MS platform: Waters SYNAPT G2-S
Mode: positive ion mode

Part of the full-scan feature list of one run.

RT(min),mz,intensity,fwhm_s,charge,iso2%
3.50,318.096,1.3e3,20,-,-
3.53,360.141,1.6e3,25,-,-
3.53,228.102,1.6e3,43,-,-
3.53,276.104,1.5e3,15,-,-
3.55,180.099,3.8e3,29,-,-
3.55,288.084,1.8e3,20,-,-
3.55,613.377,1.4e3,61,-,-
3.55,171.045,1.2e3,27,-,-
3.56,226.177,4.7e3,49,1,-
3.56,359.114,2.9e3,23,1,-
3.56,424.310,2.1e3,18,-,-
3.56,330.094,1.6e3,16,-,-
3.58,182.188,9.5e3,63,1,-
3.58,324.142,5.1e3,25,1,-
3.58,386.118,3.1e3,21,-,-
3.58,276.092,2.7e3,5,-,-
3.58,289.067,2.1e3,29,-,-
3.58,249.138,1.2e3,25,-,-
3.60,122.079,4.4e3,24,-,-
3.60,227.107,2.9e3,25,-,-
3.60,265.112,2.2e3,22,-,-
3.60,315.083,2.0e3,24,-,-
3.60,225.120,1.8e3,21,-,-
3.60,273.093,1.7e3,19,-,-
3.60,286.106,1.7e3,31,-,-
3.61,444.270,1.1e3,82,-,-
3.63,258.076,2.1e3,50,-,-
3.68,350.106,6.6e3,65,1,-
3.68,352.121,3.1e3,60,-,-
3.68,474.130,1.6e3,59,-,-
3.70,402.092,2.7e4,75,-,-
3.70,304.057,7.3e3,77,-,-
3.70,346.066,5.8e3,76,-,-
3.70,355.092,1.4e3,62,-,-
3.70,400.076,1.3e3,73,-,-
3.72,331.056,1.4e4,77,1,-
3.72,305.041,8.5e3,77,1,19
3.72,361.066,3.0e3,63,1,-
3.73,303.061,6.4e3,77,-,-
3.73,276.089,1.3e3,16,-,-
